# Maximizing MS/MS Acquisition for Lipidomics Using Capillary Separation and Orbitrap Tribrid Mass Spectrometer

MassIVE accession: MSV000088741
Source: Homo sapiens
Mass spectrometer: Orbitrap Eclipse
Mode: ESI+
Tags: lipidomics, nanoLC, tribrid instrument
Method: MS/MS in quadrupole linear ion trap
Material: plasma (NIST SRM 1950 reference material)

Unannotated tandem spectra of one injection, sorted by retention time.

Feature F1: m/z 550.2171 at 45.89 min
221.058:58 222.063:53 223.023:41 225.025:62 225.965:43 227.015:49 238.993:70 240.036:66 240.912:37 300.062:34 356.657:193 357.103:128 384.778:999 426.876:580 468.942:364 510.945:160

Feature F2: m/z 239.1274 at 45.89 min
54.931:142 57.069:448 58.897:141 67.096:167 72.982:519 81.102:140 82.984:135 89.012:605 91.024:704 97.106:187 102.053:242 104.956:447 109.144:168 122.936:190 125.018:139 133.132:217 163.067:136 165.001:139 183.017:128 193.151:147 197.115:266 221.040:999

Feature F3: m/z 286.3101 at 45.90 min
57.071:999 69.019:168 71.086:227 83.050:375 85.986:207 87.926:345 95.011:221 97.041:144 98.993:402 111.090:320 139.166:179 141.924:316 143.006:399 144.033:265 145.135:198 152.945:140 163.040:248 182.011:208 200.976:310 209.020:156 243.954:883 244.272:205

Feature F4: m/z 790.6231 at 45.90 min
86.037:67 102.089:35 139.902:38 142.031:139 184.040:999 184.968:186 186.107:71 333.951:30 431.745:37 519.714:34 567.146:31 644.301:33 731.605:107

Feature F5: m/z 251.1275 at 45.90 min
56.934:139 58.921:999 81.041:31 95.028:116 99.010:263 120.154:46 121.067:38 133.077:38 135.136:44 149.003:190 153.110:70 159.098:33 175.051:40 191.077:47 195.123:32 233.055:129

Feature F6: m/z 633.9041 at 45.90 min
67.013:219 69.047:188 81.048:308 82.981:267 95.033:483 109.124:312 135.136:192 149.077:261 264.217:239 355.701:256 382.759:238 383.656:441 384.012:208 398.775:223 399.657:196 425.763:348 440.911:233 467.862:922 482.846:321 509.920:992 524.876:506 551.993:999

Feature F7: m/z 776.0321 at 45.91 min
356.954:109 384.783:538 399.866:173 425.801:126 426.805:518 441.863:258 468.912:621 483.955:367 510.887:999 514.814:513 515.669:154 526.958:210 537.945:111 542.887:621 553.029:226 563.911:103 564.838:209 578.925:424 591.830:176 592.161:125 606.040:457 715.965:457

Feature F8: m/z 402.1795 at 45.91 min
73.046:67 91.112:61 99.016:999 100.039:350 148.997:120 149.994:77 167.002:141 167.905:60 171.115:182 221.129:173 222.069:353 225.020:428 226.052:628 226.958:98 239.086:308 240.055:406 295.192:215 296.087:475 299.141:124 300.015:301 313.999:125 314.384:103

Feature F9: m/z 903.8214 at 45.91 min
83.099:51 95.051:78 135.163:35 266.328:39 339.263:43 602.625:83 603.641:345 604.622:999 605.480:85 606.573:101

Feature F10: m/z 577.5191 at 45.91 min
66.915:265 69.038:338 79.110:100 81.096:705 83.096:636 85.120:445 93.075:93 95.097:999 97.052:652 107.038:101 109.077:401 111.063:332 121.071:242 123.143:243 125.099:97 137.047:211 139.171:132 149.192:115 239.175:431 247.236:239 265.172:703 387.802:63

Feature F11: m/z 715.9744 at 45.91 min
356.803:345 384.737:803 398.820:109 399.715:230 400.796:212 425.784:150 426.826:884 440.957:120 441.658:163 442.005:149 468.874:717 483.765:384 495.977:106 510.903:999 514.782:406 521.893:105 542.909:320 563.973:141 564.824:160 578.892:758 591.940:225 606.037:491

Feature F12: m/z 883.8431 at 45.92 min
81.040:86 82.991:51 85.069:107 96.981:84 109.032:42 110.070:42 122.947:67 268.241:65 527.055:37 552.619:42 579.599:132 580.557:449 581.519:999 582.174:79 582.671:860 605.622:40 608.564:359 609.599:408 610.091:45 610.609:333 627.659:39 637.536:53

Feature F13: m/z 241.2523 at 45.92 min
56.892:638 69.031:999 70.991:518 81.038:290 83.037:257 93.116:241 95.069:443 97.073:496 105.072:233 109.041:417 111.030:343 113.073:217 114.067:233 120.940:252 122.956:312 125.100:259 153.128:297 180.990:277 184.917:224 198.914:261 213.142:194 223.067:541

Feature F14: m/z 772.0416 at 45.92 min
149.024:293 167.128:228 184.002:278 221.094:424 224.968:330 238.974:543 239.964:336 296.090:272 299.100:323 381.714:230 422.719:332 423.664:246 438.713:320 465.994:532 480.881:356 507.966:999 511.777:451 539.892:503 549.993:231 575.949:542 603.029:350 712.946:359

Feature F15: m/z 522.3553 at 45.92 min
88.007:50 102.062:93 104.076:734 111.111:38 123.106:45 124.110:35 169.003:40 184.066:999 191.171:50 209.213:43 223.103:36 223.979:52 231.052:33 233.085:39 241.169:37 264.103:36 312.735:53 403.102:49 405.067:33 429.067:92 487.367:113 504.413:248

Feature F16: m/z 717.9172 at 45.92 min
184.053:204 358.765:205 384.701:312 387.018:583 426.889:235 428.852:803 443.879:547 470.669:301 471.080:382 484.780:263 485.875:364 495.806:458 498.714:277 510.871:288 512.998:999 516.880:292 523.656:493 524.044:276 544.899:364 565.922:513 580.950:648 607.948:545

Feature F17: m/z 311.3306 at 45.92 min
56.919:121 69.014:45 71.042:63 72.952:176 81.037:35 83.073:61 85.085:35 91.065:157 95.029:40 97.129:37 101.107:32 109.065:32 221.135:686 224.973:419 226.980:39 239.043:999 293.171:68

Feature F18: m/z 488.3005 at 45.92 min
56.914:147 59.947:162 88.115:176 100.048:72 102.090:447 109.046:91 119.149:697 127.066:152 135.172:332 144.129:69 158.930:106 203.115:141 216.100:96 244.188:69 256.957:125 270.948:74 284.070:95 327.228:999 337.258:62 376.369:67 382.268:126 427.459:70

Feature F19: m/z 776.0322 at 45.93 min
102.068:223 386.670:471 427.947:240 428.691:286 429.080:251 443.846:494 470.843:502 486.001:216 497.744:182 511.733:233 512.994:999 515.756:292 528.826:181 529.229:202 539.014:220 544.936:476 555.029:357 566.655:210 580.885:494 593.783:156 608.003:629 717.968:734

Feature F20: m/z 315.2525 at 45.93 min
54.909:497 56.944:357 70.981:325 81.099:409 82.058:114 91.019:478 92.067:349 93.001:124 99.003:143 111.109:176 121.079:656 139.054:999 148.982:518 150.003:166 151.011:128 159.079:100 185.101:270 187.040:129 203.094:712 225.120:244 226.101:576 226.941:101

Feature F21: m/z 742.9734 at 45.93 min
184.047:260 382.697:93 383.433:58 383.886:83 397.939:66 411.786:332 425.830:66 426.680:244 440.734:61 453.704:296 468.844:363 482.721:107 495.899:347 510.881:459 524.881:176 527.052:71 537.879:564 570.570:80 577.701:107 578.067:90 619.934:999 700.842:137

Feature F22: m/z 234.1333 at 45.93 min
44.911:199 54.972:133 56.964:109 70.955:111 83.070:151 88.998:107 98.969:80 101.078:64 111.066:446 116.975:62 122.154:55 129.078:105 147.005:126 154.980:788 173.007:999 174.158:68 178.032:85 192.003:39 198.881:115 206.038:43 216.193:48 217.086:883

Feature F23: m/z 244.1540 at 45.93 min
55.022:793 57.946:31 72.964:235 82.986:999 112.009:35 129.982:45 159.963:109 188.067:39 215.997:70

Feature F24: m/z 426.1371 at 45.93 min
56.944:69 74.068:70 86.964:61 88.001:61 94.967:71 100.043:71 101.105:298 202.158:66 211.001:74 228.913:811 271.031:714 285.025:78 348.953:133 349.292:115 355.041:86 355.918:999 356.870:75 365.819:72 370.070:143 380.109:65 383.960:400 409.295:91

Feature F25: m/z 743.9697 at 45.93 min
184.091:329 286.280:992 401.990:111 414.666:255 414.976:203 428.855:188 429.366:110 429.722:315 456.734:310 457.124:180 470.865:149 471.815:158 498.871:466 513.489:138 513.871:312 526.870:113 528.051:118 540.924:821 541.530:106 580.695:213 622.062:146 622.987:999

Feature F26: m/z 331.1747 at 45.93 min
54.898:67 56.948:86 70.953:51 72.986:55 80.930:75 83.017:51 91.118:84 95.064:80 98.986:999 100.986:38 102.057:39 108.059:67 109.065:64 117.096:67 135.071:38 148.979:84 161.114:80 176.998:67 200.968:38 203.062:45 228.912:101 270.977:208

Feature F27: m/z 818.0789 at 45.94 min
184.114:205 239.065:218 356.657:159 358.902:148 373.151:141 382.819:128 384.887:239 398.855:175 400.168:132 411.452:193 426.806:153 441.690:136 443.038:144 480.044:151 495.916:141 510.820:227 525.742:415 536.861:197 537.600:146 537.960:143 552.941:999 758.002:205

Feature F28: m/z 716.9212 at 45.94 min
356.746:226 357.763:255 385.819:514 399.840:263 400.739:240 401.706:217 427.732:801 443.014:233 468.713:343 469.778:649 484.752:250 494.491:161 510.722:150 511.869:999 515.836:407 522.741:310 538.024:175 543.870:594 565.010:317 579.918:535 592.963:207 606.991:696

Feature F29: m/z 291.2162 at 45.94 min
56.953:504 58.991:177 68.970:107 70.998:84 83.118:92 89.025:63 93.010:63 95.064:190 104.929:257 121.000:999 123.077:162 137.080:124 163.076:110 175.033:68 179.120:130 185.179:68 187.063:79 188.966:123 197.053:257 212.983:120 231.144:136 273.046:125

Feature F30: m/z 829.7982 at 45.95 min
85.012:30 97.132:40 184.084:223 225.223:33 523.479:395 523.941:33 570.617:999 571.127:32 646.382:30

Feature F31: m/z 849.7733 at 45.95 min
80.986:79 95.055:147 97.019:64 135.083:86 149.078:62 184.040:363 184.942:79 225.144:60 239.226:68 263.309:74 265.216:74 397.771:63 549.519:269 550.504:607 551.567:90 552.555:177 575.526:323 576.510:999 577.529:181 578.585:610 604.494:75 722.546:68

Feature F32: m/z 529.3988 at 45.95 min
86.105:62 102.131:999 104.106:672 184.089:917 511.377:210 529.397:757

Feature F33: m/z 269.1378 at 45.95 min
54.992:478 55.964:113 56.976:597 58.037:132 69.087:199 71.063:414 80.967:132 85.059:129 88.110:186 93.033:105 99.090:999 100.017:599 103.076:241 111.064:117 125.119:130 150.098:184 154.055:207 156.043:189 158.119:510 168.081:138 227.797:124 228.261:224

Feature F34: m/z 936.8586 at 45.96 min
94.883:386 102.058:999 103.979:620 134.133:317 179.960:487 331.959:319 462.696:706 489.307:754 498.091:328 498.816:466 578.493:480 579.744:359 605.747:389 608.118:445 634.605:417 635.732:429 637.049:413 639.974:330 724.174:680 855.455:357 899.007:336 901.386:471

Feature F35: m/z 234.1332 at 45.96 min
54.942:33 57.025:999 81.045:43 95.052:98 101.100:45 118.093:31 123.078:73 133.104:50 135.043:34 161.114:34 163.144:35 175.194:47 179.104:971 192.998:33 218.020:31

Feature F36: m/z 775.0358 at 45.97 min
184.055:97 314.331:524 315.291:999 355.732:52 383.890:83 425.693:100 441.032:39 441.918:48 467.810:190 482.759:102 508.761:40 509.867:286 510.248:39 513.972:151 541.977:150 551.941:65 562.944:41 563.952:47 577.858:101 590.956:72 604.999:220 715.084:178

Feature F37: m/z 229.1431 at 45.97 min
42.962:76 55.007:246 56.948:103 68.987:310 70.898:77 72.985:117 81.086:73 87.999:171 96.992:91 100.052:999 101.087:61 105.099:102 108.088:130 109.045:97 114.089:140 115.080:146 128.949:61 142.075:70 144.986:56 151.018:147 158.963:55 182.894:66

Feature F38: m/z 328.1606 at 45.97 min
56.963:87 70.974:31 73.092:66 85.014:39 88.122:44 91.103:63 95.066:38 99.037:120 102.051:38 111.076:32 154.013:39 221.106:741 225.033:346 238.287:51 238.996:999

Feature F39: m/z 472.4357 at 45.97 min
74.000:255 84.993:94 88.018:506 100.097:89 102.071:999 103.139:103 123.102:107 148.875:150 180.928:98 230.993:460 282.960:88 291.341:121 321.026:104 356.745:797 358.196:102 374.817:103 384.837:221 385.160:143 402.455:116 444.895:112 454.866:116 455.321:105

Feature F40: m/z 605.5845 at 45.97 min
67.095:55 68.991:85 71.000:99 81.056:124 83.095:137 93.083:20 95.079:210 97.077:150 107.111:26 109.073:100 121.094:67 123.131:58 135.119:40 137.175:39 151.172:25 247.276:34 265.241:120 267.261:44 299.226:94 346.403:114 570.528:93 605.577:999

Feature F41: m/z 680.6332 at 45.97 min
137.017:71 312.222:229 359.765:77 388.809:138 403.882:164 430.840:237 471.797:108 472.898:332 495.237:857 514.939:223 515.477:90 529.683:71 551.351:842 556.801:312 557.169:159 563.546:70 607.432:999 609.284:87 645.420:70 662.674:532 663.437:285 663.832:122

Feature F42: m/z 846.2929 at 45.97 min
91.085:186 148.962:611 166.991:188 184.115:191 221.079:956 225.066:547 227.087:134 239.058:999 280.987:106 286.292:455 294.986:285 299.184:446 353.656:140 355.041:153 369.093:140 485.156:125 549.533:455 573.503:222 575.323:201 604.023:142 604.485:127 724.184:132

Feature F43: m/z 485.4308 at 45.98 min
56.959:47 58.980:999 89.110:71 103.108:68 115.098:33 123.120:86 183.958:44 202.127:148 216.080:39 285.260:78 297.151:36 338.252:94 358.098:41 367.114:86 373.935:206 385.016:34 385.361:39 401.377:65 401.704:61 421.259:34 450.246:36 468.102:46

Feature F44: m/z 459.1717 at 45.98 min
72.936:230 91.021:277 148.842:371 149.144:601 150.043:509 159.013:789 167.093:829 221.067:807 222.073:539 224.822:457 225.185:630 225.865:670 227.151:245 239.052:999 239.932:459 240.272:499 280.972:236 295.142:374 296.216:300 299.077:567 299.966:967 383.288:978

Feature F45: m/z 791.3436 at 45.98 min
86.063:53 104.071:99 120.928:139 142.089:184 169.060:71 183.830:59 184.130:999 209.134:53 314.360:215 315.178:227 357.247:59 386.901:71 434.104:54 484.480:91 521.982:67 535.267:71 558.852:68 609.677:64 651.654:79 748.550:62 774.854:58 775.358:196

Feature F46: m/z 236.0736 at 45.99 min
44.974:55 56.002:135 56.965:806 58.001:302 58.970:141 73.967:123 76.972:75 89.066:74 94.036:55 94.928:452 95.965:72 102.117:338 104.010:263 104.918:116 107.100:102 133.131:229 140.972:654 161.996:75 179.126:278 180.015:645 218.220:95 218.941:999

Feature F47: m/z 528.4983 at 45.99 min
84.964:47 86.084:45 88.040:33 102.135:999 103.139:255 104.028:484 184.123:642 426.062:66 511.361:80

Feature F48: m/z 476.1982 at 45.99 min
88.017:999 142.024:842 149.021:397 167.067:347 202.096:351 222.147:342 222.978:345 226.999:445 227.908:302 239.110:296 240.136:484 241.057:270 241.988:240 284.697:455 298.041:278 299.933:280 301.014:494 301.977:386 356.050:259 371.045:313 372.070:485 412.480:337

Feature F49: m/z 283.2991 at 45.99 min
54.913:112 88.109:372 142.087:999

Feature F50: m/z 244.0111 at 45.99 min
54.960:752 73.016:228 83.015:999 159.961:83 216.002:45

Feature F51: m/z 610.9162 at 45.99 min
221.115:180 285.991:120 298.972:362 300.033:120 350.945:147 355.056:725 356.024:999 356.755:299 359.085:95 384.879:181 401.017:157 415.084:81 416.117:131 419.855:88 426.650:116 441.824:193 468.760:248 483.836:171 510.961:382 514.847:93 526.792:184 542.776:100

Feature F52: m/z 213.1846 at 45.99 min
54.944:469 56.893:141 69.009:999 70.947:68 73.013:114 81.076:101 82.992:142 93.057:88 95.055:130 97.068:162 99.022:864 109.019:97 113.141:94 121.038:75 126.110:381 128.975:73 139.005:116 141.082:617 157.106:228 171.193:70 185.009:73 195.007:72

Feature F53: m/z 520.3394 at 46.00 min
59.995:65 74.034:69 88.075:246 90.962:47 115.076:45 117.056:53 132.939:69 149.131:53 159.098:159 160.018:78 183.994:999 264.181:158 266.125:53 268.243:58 281.935:82 298.960:186 300.011:191 382.366:79 383.242:141 406.979:42 502.168:68 502.510:137

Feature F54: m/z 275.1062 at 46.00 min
56.956:124 69.090:105 81.073:63 83.036:85 95.081:160 104.981:999 107.039:128 109.108:187 121.031:145 123.010:151 135.090:100 149.038:125 151.082:79 160.897:86 173.043:194 175.003:124 197.141:586 201.086:212 215.054:61 217.129:102 232.989:61 257.136:378

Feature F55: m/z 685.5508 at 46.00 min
123.135:54 166.935:70 202.052:76 222.123:72 222.858:50 224.932:74 272.173:50 298.947:49 340.926:95 341.692:61 355.109:74 356.052:158 358.960:202 359.823:201 360.192:107 369.195:50 379.123:58 427.975:49 429.076:126 430.116:245 570.635:999 667.775:53

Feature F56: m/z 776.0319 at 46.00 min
88.050:709 102.049:379 385.008:220 386.983:297 403.790:336 429.983:542 443.740:496 470.899:490 485.759:220 486.514:446 513.789:759 517.867:380 522.737:244 524.747:219 528.776:382 544.842:538 545.869:614 550.126:369 567.054:251 568.308:296 568.631:275 718.908:999

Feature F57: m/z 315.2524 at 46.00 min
54.944:645 56.949:897 68.933:407 71.095:562 81.018:667 88.070:355 91.006:288 93.074:340 102.112:939 109.005:337 121.068:602 139.016:519 140.119:321 150.126:425 176.170:322 186.075:341 203.198:880 204.194:740 216.101:999 227.057:451 254.302:370 260.095:461

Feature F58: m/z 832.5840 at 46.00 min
72.929:49 90.983:47 147.062:326 183.960:999 221.025:150 223.113:45 225.018:115 238.946:304 251.062:46 281.132:43 284.968:77 299.043:295 341.232:122 345.058:49 354.988:758 358.975:184 415.114:64 573.507:66 627.412:196 649.674:776 773.582:354 797.990:54

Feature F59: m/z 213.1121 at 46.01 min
42.922:197 54.926:469 56.976:562 69.014:999 73.026:187 81.048:331 83.009:290 93.059:163 95.055:185 107.146:218 111.101:290 125.044:196 126.069:266 127.041:176 128.947:125 135.115:126 141.048:481 148.993:126 157.095:361 166.989:137 195.069:149 198.011:128

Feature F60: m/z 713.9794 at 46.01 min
354.734:503 382.803:956 396.740:198 397.659:203 398.731:168 424.863:999 439.701:450 440.746:251 466.885:788 481.796:552 508.963:998 512.908:159 519.843:162 524.903:181 534.856:131 540.903:620 561.942:177 562.931:188 576.882:790 577.298:201 589.900:249 603.982:719
